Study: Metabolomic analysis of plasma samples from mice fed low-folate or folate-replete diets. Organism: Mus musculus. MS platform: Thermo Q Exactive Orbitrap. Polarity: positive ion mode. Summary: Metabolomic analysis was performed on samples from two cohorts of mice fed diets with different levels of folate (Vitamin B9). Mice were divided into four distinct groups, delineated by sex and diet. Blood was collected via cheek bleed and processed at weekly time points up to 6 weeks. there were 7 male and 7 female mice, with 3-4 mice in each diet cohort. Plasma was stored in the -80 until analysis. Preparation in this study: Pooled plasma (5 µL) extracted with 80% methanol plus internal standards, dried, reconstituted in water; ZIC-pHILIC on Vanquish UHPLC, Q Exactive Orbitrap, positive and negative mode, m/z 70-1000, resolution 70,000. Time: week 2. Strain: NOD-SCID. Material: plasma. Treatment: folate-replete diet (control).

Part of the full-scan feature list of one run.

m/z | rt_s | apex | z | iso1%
212.085 | 1137 | 2.2e5 | - | -
673.229 | 1140 | 1.7e5 | - | -
138.055 | 1141 | 1.2e5 | - | -
74.096 | 1145 | 9.8e4 | - | -
90.091 | 1146 | 3.7e5 | - | -
123.964 | 1147 | 1.0e5 | - | -
212.081 | 1151 | 8.3e4 | - | -
241.155 | 1152 | 1.4e5 | - | -
173.117 | 1152 | 1.0e5 | - | -
185.128 | 1152 | 7.8e4 | - | -
118.086 | 1154 | 1.1e6 | - | -
234.918 | 1154 | 3.4e5 | - | -
150.027 | 1154 | 1.2e5 | - | -
168.069 | 1159 | 3.8e5 | - | -
130.086 | 1159 | 2.2e5 | - | -
228.196 | 1159 | 2.1e5 | - | -
126.103 | 1159 | 2.0e5 | - | -
111.055 | 1159 | 1.4e5 | - | -
209.069 | 1159 | 9.8e4 | - | -
276.196 | 1160 | 3.0e5 | - | -
155.107 | 1160 | 2.5e5 | - | -
233.915 | 1160 | 1.2e5 | - | -
212.016 | 1160 | 1.1e5 | - | -
164.930 | 1160 | 8.8e4 | - | -
462.146 | 1160 | 7.6e4 | - | -
212.033 | 1162 | 1.7e5 | - | -
212.179 | 1162 | 1.0e5 | - | -
166.975 | 1162 | 9.8e4 | - | -
164.067 | 1163 | 8.0e4 | - | -
226.180 | 1165 | 7.6e4 | - | -
151.112 | 1166 | 7.3e4 | - | -
119.090 | 1168 | 8.5e4 | - | -
175.119 | 1169 | 4.2e5 | - | -
156.077 | 1169 | 2.5e5 | - | -
378.874 | 1169 | 8.9e4 | - | -
152.047 | 1170 | 2.9e5 | - | -
116.071 | 1171 | 1.2e5 | - | -
186.124 | 1171 | 1.1e5 | - | -
257.149 | 1173 | 1.2e5 | - | -
128.071 | 1175 | 9.6e4 | - | -
213.095 | 1176 | 1.9e5 | - | -
198.001 | 1177 | 1.4e5 | - | -
212.109 | 1177 | 1.2e5 | - | -
162.929 | 1177 | 9.4e4 | - | -
304.899 | 1177 | 7.8e4 | - | -
383.217 | 1180 | 2.7e5 | - | -
212.106 | 1181 | 3.2e5 | - | -
149.060 | 1181 | 9.7e4 | - | -
212.128 | 1181 | 7.8e4 | - | -
202.922 | 1182 | 1.4e5 | - | -
125.107 | 1182 | 8.7e4 | - | -
235.080 | 1185 | 5.5e5 | - | -
213.095 | 1185 | 1.8e5 | - | -
158.154 | 1185 | 1.8e5 | - | -
212.012 | 1185 | 1.3e5 | - | -
352.921 | 1185 | 1.3e5 | - | -
212.081 | 1185 | 1.3e5 | - | -
313.176 | 1185 | 1.2e5 | - | -
195.123 | 1185 | 7.9e4 | - | -
212.078 | 1185 | 7.4e4 | - | -
194.118 | 1186 | 2.1e5 | - | -
166.098 | 1186 | 1.4e5 | - | -
445.165 | 1187 | 3.7e5 | - | -
296.926 | 1187 | 1.8e5 | - | -
74.060 | 1187 | 1.2e5 | - | -
123.055 | 1187 | 1.2e5 | - | -
162.076 | 1187 | 9.1e4 | - | -
217.107 | 1187 | 8.9e4 | - | -
406.202 | 1187 | 7.4e4 | - | -
214.099 | 1188 | 3.5e5 | - | -
143.040 | 1188 | 2.8e5 | - | -
109.101 | 1188 | 1.5e5 | - | -
212.176 | 1188 | 1.4e5 | - | -
273.960 | 1188 | 9.8e4 | - | -
212.016 | 1191 | 1.2e5 | - | -
235.913 | 1191 | 1.1e5 | - | -
103.955 | 1191 | 9.5e4 | - | -
205.086 | 1191 | 9.4e4 | - | -
239.139 | 1192 | 4.6e5 | - | -
236.073 | 1192 | 3.4e5 | - | -
405.199 | 1192 | 3.0e5 | - | -
212.085 | 1192 | 2.9e5 | - | -
193.095 | 1192 | 2.0e5 | - | -
297.960 | 1192 | 1.2e5 | - | -
375.937 | 1192 | 1.2e5 | - | -
197.017 | 1192 | 1.2e5 | - | -
257.968 | 1192 | 7.7e4 | - | -
172.133 | 1193 | 7.5e5 | 1 | 11
112.087 | 1193 | 6.1e5 | - | -
104.071 | 1193 | 3.0e5 | - | -
165.088 | 1193 | 1.1e5 | - | -
274.994 | 1193 | 7.9e4 | - | -
365.207 | 1194 | 1.7e5 | - | -
139.050 | 1194 | 1.0e5 | - | -
97.991 | 1194 | 9.1e4 | - | -
212.087 | 1196 | 3.0e5 | - | -
233.968 | 1196 | 1.5e5 | - | -
378.900 | 1196 | 1.0e5 | - | -
174.001 | 1196 | 9.7e4 | - | -
218.949 | 1196 | 7.7e4 | - | -
